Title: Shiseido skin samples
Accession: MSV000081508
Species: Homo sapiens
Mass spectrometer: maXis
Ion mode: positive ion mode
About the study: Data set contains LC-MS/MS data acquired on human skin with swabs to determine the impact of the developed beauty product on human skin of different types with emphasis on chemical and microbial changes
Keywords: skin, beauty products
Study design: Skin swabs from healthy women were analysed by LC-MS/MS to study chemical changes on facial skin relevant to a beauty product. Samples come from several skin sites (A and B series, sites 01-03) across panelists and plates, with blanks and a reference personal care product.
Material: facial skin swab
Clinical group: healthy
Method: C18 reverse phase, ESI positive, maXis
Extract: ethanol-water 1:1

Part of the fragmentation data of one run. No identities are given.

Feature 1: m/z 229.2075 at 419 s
M/Z | 83.054 | 85.099 | 87.043 | 95.083 | 102.876 | 103.077 | 123.118 | 125.093 | 139.109 | 157.977 | 181.981
Height | 52 | 71 | 61 | 49 | 48 | 58 | 56 | 52 | 100 | 43 | 52

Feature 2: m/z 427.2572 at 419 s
M/Z | 91.051 | 107.083 | 109.100 | 114.134 | 133.085 | 151.097 | 162.017 | 211.190 | 259.267 | 282.278 | 285.290 | 287.081 | 299.194 | 313.679 | 332.198 | 347.318 | 348.318 | 348.417 | 366.281 | 375.923 | 386.206 | 411.329
Height | 5 | 6 | 6 | 5 | 14 | 46 | 6 | 6 | 4 | 4 | 4 | 4 | 4 | 6 | 5 | 100 | 22 | 5 | 6 | 6 | 4 | 8

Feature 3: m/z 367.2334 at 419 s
M/Z | 141.017 | 143.941 | 193.019 | 197.085 | 249.176 | 253.187 | 270.920 | 293.291 | 298.114 | 304.150 | 309.236 | 311.130 | 319.157 | 321.145 | 324.324 | 331.157 | 339.161 | 340.176 | 347.185 | 365.136 | 365.268 | 365.326
Height | 24 | 25 | 32 | 19 | 17 | 17 | 15 | 24 | 23 | 21 | 19 | 17 | 16 | 14 | 39 | 25 | 23 | 14 | 14 | 33 | 100 | 16

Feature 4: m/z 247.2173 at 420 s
M/Z | 89.054 | 95.090 | 109.097 | 117.092 | 124.084 | 152.957 | 163.124 | 203.174 | 212.134 | 224.054 | 225.029 | 229.217 | 230.114 | 230.221
Height | 12 | 18 | 8 | 16 | 21 | 16 | 9 | 26 | 16 | 25 | 3 | 100 | 13 | 29

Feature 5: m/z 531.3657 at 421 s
M/Z | 99.076 | 117.093 | 127.070 | 149.132 | 158.116 | 159.114 | 175.135 | 233.111 | 257.034 | 267.123 | 281.166 | 297.226 | 321.936 | 341.232 | 415.487 | 471.240 | 489.224 | 498.489 | 513.262 | 528.345 | 529.344 | 529.385
Height | 41 | 51 | 57 | 55 | 42 | 48 | 58 | 100 | 42 | 55 | 66 | 42 | 50 | 70 | 52 | 86 | 44 | 63 | 58 | 41 | 77 | 69

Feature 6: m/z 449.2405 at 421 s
M/Z | 99.040 | 137.130 | 199.097 | 205.117 | 239.054 | 259.120 | 261.235 | 262.134 | 283.263 | 301.242 | 301.268 | 326.166 | 336.670 | 369.295 | 370.308 | 382.679 | 383.169 | 390.350 | 431.342 | 435.253 | 447.267 | 447.304
Height | 7 | 8 | 8 | 12 | 7 | 8 | 8 | 10 | 7 | 9 | 10 | 8 | 8 | 100 | 9 | 9 | 9 | 7 | 8 | 14 | 12 | 13

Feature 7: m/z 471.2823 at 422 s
M/Z | 89.061 | 133.087 | 177.113 | 195.119 | 199.134 | 213.045 | 224.177 | 231.130 | 241.251 | 285.271 | 286.277 | 304.229 | 329.300 | 375.069 | 391.340 | 392.342 | 393.348 | 423.727 | 451.269 | 453.296 | 469.325 | 469.374
Height | 4 | 9 | 4 | 13 | 2 | 3 | 2 | 3 | 2 | 4 | 3 | 3 | 2 | 4 | 100 | 19 | 9 | 2 | 3 | 2 | 4 | 4

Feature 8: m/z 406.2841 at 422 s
M/Z | 93.066 | 95.085 | 99.083 | 117.092 | 119.101 | 138.093 | 140.005 | 140.037 | 140.071 | 141.042 | 142.031 | 175.130 | 249.266 | 255.231 | 257.077 | 310.050 | 323.314 | 325.323 | 341.234 | 350.310 | 368.874 | 372.154
Height | 3 | 3 | 3 | 3 | 3 | 2 | 5 | 100 | 3 | 5 | 8 | 5 | 4 | 2 | 3 | 4 | 2 | 4 | 2 | 3 | 3 | 2

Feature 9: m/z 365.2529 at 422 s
M/Z | 87.045 | 151.105 | 157.103 | 221.078 | 267.137 | 283.198 | 287.100 | 363.247
Height | 100 | 66 | 54 | 38 | 68 | 61 | 65 | 48

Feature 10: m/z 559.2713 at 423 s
M/Z | 89.059 | 133.084 | 177.110 | 178.117 | 233.177 | 262.146 | 263.235 | 283.150 | 283.272 | 288.183 | 291.155 | 330.247 | 358.845 | 403.267 | 439.332 | 447.331 | 479.395 | 480.402 | 555.872 | 556.782 | 557.260 | 557.380
Height | 41 | 43 | 87 | 46 | 40 | 49 | 40 | 36 | 35 | 43 | 44 | 45 | 50 | 37 | 36 | 43 | 100 | 92 | 36 | 41 | 48 | 50

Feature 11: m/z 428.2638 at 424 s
M/Z | 81.031 | 109.099 | 130.052 | 142.038 | 162.020 | 163.040 | 180.027 | 225.081 | 297.175 | 299.150 | 324.334 | 339.281 | 347.176 | 354.132 | 357.154 | 393.260 | 397.276 | 405.196 | 409.328 | 411.310 | 413.374 | 423.400
Height | 4 | 5 | 5 | 4 | 100 | 6 | 4 | 3 | 3 | 4 | 4 | 4 | 8 | 4 | 3 | 4 | 5 | 5 | 3 | 3 | 4 | 3

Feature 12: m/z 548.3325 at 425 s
M/Z | 89.058 | 90.066 | 117.091 | 133.085 | 133.101 | 157.121 | 188.143 | 205.161 | 254.138 | 283.175 | 283.267 | 285.294 | 377.213 | 451.294 | 537.360 | 537.859 | 545.353 | 545.409 | 545.844 | 545.870 | 546.367 | 546.397
Height | 60 | 81 | 40 | 57 | 42 | 54 | 46 | 46 | 41 | 40 | 44 | 63 | 39 | 46 | 50 | 75 | 100 | 100 | 70 | 81 | 90 | 68

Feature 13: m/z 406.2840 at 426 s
M/Z | 140.037 | 141.040 | 142.035
Height | 100 | 4 | 4

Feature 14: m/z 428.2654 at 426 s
M/Z | 142.031 | 162.019 | 163.022 | 164.018 | 180.033 | 202.045 | 259.190 | 324.327 | 351.241 | 397.281
Height | 3 | 100 | 3 | 3 | 5 | 2 | 2 | 6 | 4 | 2

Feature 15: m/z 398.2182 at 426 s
M/Z | 149.025 | 149.048 | 166.124 | 167.031 | 233.121 | 240.101 | 241.107 | 252.063 | 266.079 | 267.094 | 268.103 | 272.241 | 289.203 | 296.128 | 303.193 | 314.129 | 316.147 | 350.351 | 362.168 | 365.107 | 381.333 | 396.338
Height | 100 | 42 | 49 | 71 | 35 | 59 | 37 | 38 | 33 | 28 | 86 | 51 | 38 | 39 | 46 | 24 | 33 | 47 | 58 | 33 | 47 | 79

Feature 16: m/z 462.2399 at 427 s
M/Z | 109.066 | 184.079 | 218.201 | 232.076 | 283.256 | 285.181 | 307.221 | 331.219 | 334.298 | 346.240 | 350.267 | 359.023 | 369.293 | 372.139 | 389.306 | 393.188 | 430.120 | 444.244 | 444.514 | 445.249 | 446.254 | 460.304
Height | 5 | 3 | 4 | 5 | 5 | 4 | 5 | 5 | 4 | 5 | 5 | 4 | 5 | 4 | 4 | 5 | 3 | 100 | 5 | 25 | 6 | 8

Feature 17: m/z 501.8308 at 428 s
M/Z | 85.100 | 89.057 | 127.145 | 175.045 | 177.112 | 283.258 | 395.228 | 413.285 | 444.314 | 460.221 | 462.257 | 463.266 | 477.772 | 478.333 | 480.264 | 493.343 | 494.350 | 496.243 | 498.230 | 499.346 | 499.381 | 500.232
Height | 33 | 18 | 20 | 19 | 62 | 24 | 21 | 19 | 23 | 53 | 100 | 25 | 21 | 20 | 36 | 35 | 28 | 27 | 27 | 31 | 21 | 26

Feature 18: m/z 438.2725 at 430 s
M/Z | 89.058 | 109.100 | 117.090 | 133.086 | 175.100 | 177.114 | 193.050 | 195.122 | 239.141 | 285.242 | 286.288 | 307.176 | 321.115 | 325.272 | 353.165 | 375.210 | 377.223 | 415.764 | 427.292 | 435.797 | 436.063 | 436.302
Height | 100 | 21 | 36 | 73 | 26 | 33 | 24 | 28 | 23 | 21 | 27 | 23 | 27 | 22 | 25 | 23 | 46 | 25 | 63 | 32 | 23 | 58

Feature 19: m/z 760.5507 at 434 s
M/Z | 87.041 | 97.100 | 102.064 | 133.085 | 149.132 | 176.097 | 220.127 | 285.279 | 327.210 | 329.324 | 365.124 | 428.273 | 440.298 | 441.292 | 677.083 | 677.475 | 743.544 | 744.556 | 745.552 | 757.443 | 758.529 | 758.848
Height | 22 | 23 | 24 | 100 | 21 | 25 | 25 | 35 | 21 | 22 | 27 | 42 | 25 | 29 | 22 | 27 | 98 | 28 | 25 | 44 | 28 | 30

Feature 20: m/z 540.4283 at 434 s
M/Z | 89.060 | 95.087 | 107.070 | 117.091 | 133.084 | 177.115 | 221.151 | 257.150 | 283.180 | 300.882 | 315.287 | 321.124 | 327.200 | 328.204 | 329.207 | 354.175 | 356.693 | 435.824 | 479.222 | 489.356 | 498.246 | 524.415
Height | 8 | 4 | 4 | 5 | 28 | 10 | 6 | 4 | 4 | 4 | 5 | 5 | 100 | 19 | 7 | 4 | 4 | 4 | 4 | 4 | 6 | 4

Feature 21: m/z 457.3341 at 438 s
M/Z | 81.033 | 97.099 | 109.098 | 148.084 | 157.084 | 177.117 | 205.992 | 215.142 | 218.165 | 233.169 | 273.219 | 284.126 | 311.067 | 327.136 | 333.268 | 363.218 | 426.240 | 439.332 | 441.318 | 455.312 | 455.339 | 455.791
Height | 71 | 100 | 64 | 65 | 71 | 63 | 72 | 79 | 55 | 58 | 57 | 74 | 51 | 71 | 61 | 65 | 52 | 59 | 69 | 57 | 74 | 68

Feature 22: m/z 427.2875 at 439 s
M/Z | 136.167 | 142.038 | 160.922 | 162.017 | 163.022 | 168.895 | 171.006 | 177.160 | 180.013 | 201.154 | 242.139 | 301.144 | 321.097 | 324.325 | 341.161 | 357.227 | 367.279 | 369.291 | 381.312 | 407.077 | 411.362 | 423.490
Height | 8 | 12 | 11 | 100 | 4 | 5 | 7 | 7 | 8 | 7 | 8 | 6 | 4 | 4 | 9 | 4 | 6 | 5 | 4 | 11 | 10 | 3

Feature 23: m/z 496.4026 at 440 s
M/Z | 89.059 | 97.100 | 133.085 | 177.110 | 239.151 | 283.174 | 285.276 | 329.303 | 435.365 | 441.215 | 479.395 | 480.399 | 481.399
Height | 7 | 5 | 22 | 8 | 2 | 22 | 8 | 9 | 3 | 2 | 100 | 34 | 5

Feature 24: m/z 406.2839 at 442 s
M/Z | 89.060 | 133.084 | 140.037 | 141.051 | 142.037 | 151.098 | 172.996 | 177.110 | 195.121 | 241.087 | 273.245 | 285.272 | 305.155 | 391.342 | 392.340
Height | 6 | 6 | 60 | 2 | 3 | 3 | 2 | 4 | 9 | 3 | 2 | 4 | 2 | 100 | 15

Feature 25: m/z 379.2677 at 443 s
M/Z | 97.099 | 117.089 | 143.103 | 274.003 | 305.050 | 305.074 | 326.890 | 349.231 | 361.297
Height | 45 | 50 | 56 | 13 | 48 | 17 | 42 | 21 | 100

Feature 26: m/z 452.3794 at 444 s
M/Z | 121.103 | 124.155 | 133.088 | 150.066 | 151.145 | 165.161 | 177.115 | 193.134 | 201.062 | 263.100 | 299.818 | 377.230 | 385.204 | 418.358 | 433.337 | 435.369 | 436.316 | 436.381 | 438.238 | 449.231 | 450.016 | 450.259
Height | 9 | 12 | 14 | 19 | 7 | 11 | 11 | 14 | 16 | 10 | 15 | 15 | 11 | 7 | 12 | 11 | 11 | 24 | 16 | 11 | 13 | 100

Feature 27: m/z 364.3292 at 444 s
M/Z | 89.041 | 89.060 | 151.098 | 189.108 | 226.956 | 285.280 | 303.292 | 321.852 | 347.175 | 347.315 | 347.357 | 348.316
Height | 11 | 10 | 36 | 15 | 21 | 17 | 19 | 21 | 15 | 100 | 20 | 32

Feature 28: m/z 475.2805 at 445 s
M/Z | 116.076 | 137.132 | 157.122 | 191.177 | 251.046 | 251.182 | 265.182 | 265.244 | 278.139 | 297.164 | 307.109 | 308.109 | 309.276 | 337.120 | 363.170 | 365.186 | 377.816 | 419.237 | 420.241 | 421.233 | 455.202 | 473.331
Height | 10 | 11 | 14 | 14 | 60 | 9 | 10 | 11 | 8 | 12 | 39 | 14 | 28 | 11 | 100 | 10 | 14 | 41 | 17 | 11 | 9 | 15

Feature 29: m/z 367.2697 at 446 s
M/Z | 109.101 | 124.934 | 175.144 | 251.125 | 295.348 | 324.315 | 344.180 | 345.179 | 350.256 | 364.961 | 365.259
Height | 77 | 57 | 23 | 80 | 29 | 64 | 62 | 38 | 69 | 35 | 100

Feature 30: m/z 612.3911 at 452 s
M/Z | 99.078 | 115.073 | 117.091 | 175.132 | 233.177 | 244.159 | 273.188 | 291.213 | 302.707 | 360.248 | 389.250 | 390.251 | 392.182 | 447.289 | 448.306 | 505.330 | 562.357 | 563.383 | 564.383 | 601.422 | 609.405 | 609.892
Height | 61 | 49 | 96 | 69 | 56 | 37 | 36 | 43 | 38 | 45 | 100 | 71 | 39 | 77 | 45 | 73 | 54 | 59 | 75 | 46 | 37 | 41

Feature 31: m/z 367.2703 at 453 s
M/Z | 159.117 | 309.966 | 313.215 | 334.206 | 338.182 | 351.279
Height | 100 | 51 | 77 | 48 | 62 | 29

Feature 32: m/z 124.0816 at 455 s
M/Z | 93.953 | 100.132
Height | 100 | 24

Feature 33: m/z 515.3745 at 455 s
M/Z | 95.087 | 111.041 | 121.099 | 134.103 | 173.021 | 189.130 | 195.107 | 203.113 | 205.077 | 213.185 | 225.166 | 310.282 | 311.302 | 312.289 | 371.280 | 402.740 | 426.751 | 453.345 | 454.803 | 482.381 | 509.199 | 513.370
Height | 30 | 34 | 32 | 27 | 23 | 27 | 27 | 24 | 34 | 34 | 21 | 33 | 24 | 33 | 20 | 24 | 30 | 26 | 22 | 18 | 26 | 100

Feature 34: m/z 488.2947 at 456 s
M/Z | 122.997 | 151.147 | 177.113 | 199.092 | 207.137 | 213.113 | 223.098 | 226.958 | 231.119 | 232.927 | 259.153 | 311.292 | 311.337 | 312.300 | 313.271 | 313.307 | 314.274 | 354.909 | 419.122 | 469.351 | 485.369 | 486.390
Height | 23 | 23 | 26 | 33 | 20 | 35 | 17 | 19 | 47 | 18 | 30 | 33 | 19 | 40 | 100 | 17 | 27 | 21 | 18 | 25 | 41 | 27

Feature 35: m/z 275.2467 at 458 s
M/Z | 149.128 | 257.148 | 257.247 | 257.918 | 258.177 | 258.250
Height | 9 | 3 | 100 | 5 | 12 | 30

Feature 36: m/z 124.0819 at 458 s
M/Z | 123.092 | 124.034 | 124.086 | 124.230 | 124.280
Height | 13 | 10 | 100 | 3 | 2

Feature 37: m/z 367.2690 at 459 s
M/Z | 165.144 | 171.121 | 305.209 | 307.188 | 333.242 | 338.866 | 340.215 | 365.140 | 365.178 | 365.265 | 365.354
Height | 18 | 20 | 16 | 14 | 17 | 24 | 17 | 27 | 20 | 100 | 15

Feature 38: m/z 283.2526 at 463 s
M/Z | 97.100 | 111.077 | 111.108 | 139.110 | 143.108 | 150.132 | 153.129 | 157.120 | 165.163 | 171.098 | 171.141 | 177.168 | 185.164 | 195.176 | 199.161 | 209.189 | 220.214 | 223.202 | 224.203 | 227.200 | 247.243 | 265.250
Height | 43 | 26 | 18 | 22 | 41 | 24 | 25 | 17 | 39 | 16 | 24 | 17 | 29 | 30 | 18 | 37 | 21 | 21 | 17 | 22 | 68 | 100

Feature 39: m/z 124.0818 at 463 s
M/Z | 123.089 | 124.086
Height | 30 | 100

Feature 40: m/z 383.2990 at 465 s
M/Z | 153.020 | 176.989 | 180.039 | 187.030 | 189.168 | 191.001 | 197.050 | 200.824 | 203.009 | 243.059 | 338.347 | 339.339 | 340.128 | 341.175 | 357.235 | 358.200 | 359.195 | 359.349 | 360.215 | 381.295
Height | 19 | 14 | 12 | 27 | 19 | 18 | 11 | 4 | 11 | 15 | 19 | 15 | 19 | 13 | 14 | 16 | 30 | 6 | 13 | 100

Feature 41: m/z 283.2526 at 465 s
M/Z | 81.066 | 95.081 | 99.078 | 125.097 | 129.087 | 143.108 | 147.112 | 153.129 | 163.145 | 163.161 | 165.164 | 171.132 | 181.154 | 185.153 | 205.202 | 207.210 | 209.191 | 213.189 | 247.093 | 247.242 | 265.256 | 280.171
Height | 49 | 47 | 30 | 33 | 27 | 26 | 12 | 36 | 31 | 55 | 31 | 27 | 22 | 43 | 37 | 21 | 48 | 68 | 34 | 53 | 100 | 25

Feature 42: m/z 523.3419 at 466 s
M/Z | 121.096 | 126.096 | 129.089 | 153.991 | 189.148 | 201.156 | 209.076 | 211.095 | 222.159 | 267.112 | 268.117 | 313.275 | 315.282 | 320.050 | 347.221 | 396.213 | 467.345 | 480.135 | 494.316 | 504.389 | 507.426 | 521.366
Height | 43 | 39 | 33 | 30 | 34 | 37 | 51 | 100 | 38 | 49 | 29 | 53 | 33 | 37 | 31 | 27 | 34 | 27 | 28 | 28 | 72 | 56

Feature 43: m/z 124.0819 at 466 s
M/Z | 123.092 | 124.040 | 124.087
Height | 20 | 11 | 100

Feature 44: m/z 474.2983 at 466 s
M/Z | 89.056 | 93.067 | 101.071 | 105.071 | 109.093 | 122.104 | 133.086 | 143.067 | 153.000 | 177.109 | 183.048 | 192.178 | 250.184 | 276.150 | 313.263 | 366.262 | 377.145 | 441.324 | 455.366 | 458.907 | 466.827 | 472.347
Height | 54 | 26 | 100 | 41 | 52 | 35 | 42 | 48 | 42 | 42 | 39 | 36 | 24 | 56 | 38 | 45 | 55 | 39 | 34 | 43 | 32 | 32

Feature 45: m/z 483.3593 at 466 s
M/Z | 97.112 | 135.087 | 155.102 | 177.112 | 203.088 | 204.981 | 229.149 | 243.087 | 257.144 | 270.107 | 296.300 | 301.241 | 302.998 | 325.266 | 325.291 | 329.243 | 329.301 | 398.218 | 417.295 | 426.349 | 481.258 | 481.364
Height | 6 | 10 | 7 | 6 | 9 | 6 | 9 | 5 | 4 | 8 | 4 | 4 | 6 | 6 | 6 | 8 | 4 | 4 | 4 | 5 | 13 | 100

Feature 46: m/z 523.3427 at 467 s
M/Z | 87.041 | 133.089 | 162.904 | 197.122 | 217.034 | 241.251 | 285.278 | 335.250 | 370.228 | 402.075 | 423.328 | 425.292 | 428.128 | 440.108 | 476.097 | 484.090 | 487.319 | 507.431 | 508.006 | 508.434 | 521.367 | 521.426
Height | 85 | 39 | 34 | 36 | 29 | 41 | 100 | 30 | 40 | 32 | 36 | 30 | 48 | 31 | 50 | 32 | 31 | 74 | 50 | 76 | 37 | 42

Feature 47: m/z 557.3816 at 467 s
M/Z | 132.989 | 133.097 | 161.093 | 173.014 | 225.098 | 265.044 | 299.142 | 305.171 | 313.208 | 383.253 | 436.880 | 455.300 | 486.982 | 497.371 | 498.409 | 513.154 | 520.359 | 535.999 | 537.373 | 538.379 | 540.360 | 555.381
Height | 85 | 65 | 91 | 69 | 88 | 80 | 45 | 62 | 40 | 57 | 60 | 45 | 64 | 100 | 34 | 68 | 56 | 86 | 53 | 73 | 50 | 62

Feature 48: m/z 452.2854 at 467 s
M/Z | 90.062 | 95.049 | 166.084 | 183.103 | 269.252 | 297.184 | 311.299 | 313.019 | 368.342 | 376.215 | 386.191 | 388.804 | 409.982 | 431.348 | 433.238 | 434.967 | 450.267
Height | 44 | 42 | 63 | 39 | 34 | 28 | 29 | 29 | 62 | 38 | 29 | 12 | 36 | 42 | 39 | 34 | 100

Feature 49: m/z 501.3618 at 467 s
M/Z | 153.096 | 157.124 | 190.111 | 227.138 | 228.133 | 239.241 | 243.119 | 245.134 | 284.808 | 288.168 | 319.296 | 341.279 | 407.055 | 412.700 | 467.228 | 471.309 | 476.811 | 483.362 | 484.387 | 485.366 | 499.354 | 499.403
Height | 14 | 16 | 8 | 19 | 11 | 8 | 13 | 21 | 7 | 7 | 7 | 10 | 13 | 8 | 10 | 9 | 10 | 36 | 8 | 10 | 100 | 29

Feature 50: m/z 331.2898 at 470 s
M/Z | 80.947 | 95.014 | 101.055 | 117.072 | 131.091 | 143.956 | 149.100 | 171.058 | 225.172 | 261.006 | 313.286 | 313.306 | 329.146 | 329.221 | 329.330
Height | 69 | 84 | 89 | 46 | 100 | 16 | 80 | 67 | 16 | 16 | 75 | 68 | 59 | 74 | 66

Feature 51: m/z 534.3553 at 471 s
M/Z | 81.069 | 99.080 | 101.092 | 117.090 | 157.121 | 158.124 | 159.144 | 175.132 | 176.136 | 177.118 | 177.144 | 206.138 | 215.161 | 233.174 | 234.179 | 251.185 | 291.214 | 322.209 | 372.251 | 487.311 | 488.326 | 531.415
Height | 8 | 73 | 6 | 39 | 100 | 14 | 9 | 28 | 7 | 13 | 9 | 16 | 39 | 52 | 16 | 8 | 8 | 9 | 8 | 12 | 10 | 7

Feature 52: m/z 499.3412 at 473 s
M/Z | 83.048 | 125.091 | 161.131 | 189.164 | 205.117 | 217.142 | 270.237 | 339.290 | 341.255 | 357.240 | 441.336 | 446.367 | 455.255 | 462.697 | 469.822 | 479.390 | 480.304 | 481.382 | 483.358 | 495.820 | 497.323 | 497.364
Height | 41 | 45 | 62 | 29 | 28 | 45 | 44 | 29 | 25 | 30 | 24 | 34 | 24 | 23 | 29 | 24 | 30 | 24 | 36 | 42 | 32 | 100

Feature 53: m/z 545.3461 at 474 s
M/Z | 81.027 | 81.068 | 99.082 | 116.076 | 157.120 | 162.121 | 177.115 | 206.141 | 226.215 | 227.131 | 234.176 | 235.165 | 247.166 | 253.147 | 311.306 | 413.275 | 424.256 | 441.375 | 524.344 | 525.369 | 535.883 | 543.380
Height | 46 | 34 | 100 | 46 | 65 | 56 | 52 | 58 | 52 | 34 | 52 | 56 | 48 | 44 | 36 | 37 | 41 | 36 | 39 | 35 | 37 | 60

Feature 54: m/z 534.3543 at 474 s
M/Z | 81.032 | 99.079 | 117.089 | 147.119 | 157.123 | 158.121 | 175.135 | 177.118 | 201.070 | 215.161 | 233.176 | 240.914 | 293.203 | 397.081 | 408.292 | 412.283 | 429.277 | 464.353 | 484.267 | 531.367 | 531.393 | 532.399
Height | 24 | 57 | 22 | 17 | 100 | 17 | 38 | 23 | 20 | 36 | 45 | 17 | 21 | 17 | 20 | 17 | 24 | 21 | 20 | 19 | 23 | 27

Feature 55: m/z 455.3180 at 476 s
M/Z | 125.131 | 138.034 | 162.019 | 181.124 | 187.086 | 231.171 | 284.816 | 299.047 | 388.360 | 394.293 | 407.798 | 440.214 | 453.203
Height | 80 | 75 | 100 | 81 | 67 | 75 | 99 | 98 | 20 | 29 | 41 | 59 | 58

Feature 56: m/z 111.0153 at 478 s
M/Z | 99.511 | 106.014 | 107.010 | 108.518 | 108.537
Height | 100 | 24 | 23 | 97 | 30

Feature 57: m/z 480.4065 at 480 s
M/Z | 95.085 | 189.107 | 193.118 | 228.200 | 239.150 | 247.043 | 257.246 | 271.253 | 311.297 | 319.864 | 339.322 | 382.811 | 391.354 | 398.335 | 399.324 | 411.983 | 412.903 | 445.310 | 462.736 | 463.396 | 464.405 | 465.402
Height | 66 | 37 | 44 | 56 | 60 | 48 | 31 | 64 | 34 | 30 | 52 | 35 | 46 | 100 | 46 | 38 | 38 | 59 | 35 | 85 | 33 | 47

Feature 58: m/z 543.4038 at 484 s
M/Z | 99.078 | 118.096 | 168.988 | 175.128 | 180.922 | 245.013 | 358.842 | 372.718 | 375.905 | 429.285 | 453.263 | 456.285 | 467.346 | 490.698 | 508.384 | 519.198 | 520.160 | 521.232 | 528.998 | 540.414 | 540.467 | 541.192
Height | 73 | 80 | 46 | 67 | 55 | 55 | 69 | 63 | 63 | 71 | 75 | 54 | 67 | 46 | 54 | 48 | 62 | 55 | 100 | 86 | 66 | 45

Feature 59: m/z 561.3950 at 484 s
M/Z | 81.033 | 97.060 | 99.078 | 101.097 | 115.074 | 117.091 | 157.121 | 175.132 | 176.130 | 206.138 | 215.167 | 233.175 | 249.108 | 251.184 | 291.218 | 313.202 | 353.235 | 371.246 | 411.269 | 429.287 | 487.320 | 559.516
Height | 19 | 11 | 50 | 21 | 13 | 45 | 100 | 39 | 11 | 13 | 25 | 42 | 12 | 16 | 29 | 13 | 12 | 16 | 13 | 12 | 17 | 13

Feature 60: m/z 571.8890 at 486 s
M/Z | 81.028 | 99.044 | 99.080 | 107.045 | 157.119 | 215.158 | 235.157 | 264.177 | 311.184 | 371.243 | 427.374 | 429.287 | 478.783 | 499.681 | 514.361 | 540.014 | 543.339 | 569.340 | 569.463 | 569.856 | 569.921 | 570.379
Height | 29 | 31 | 100 | 35 | 93 | 28 | 34 | 34 | 34 | 32 | 29 | 45 | 31 | 34 | 27 | 27 | 50 | 39 | 27 | 35 | 30 | 53
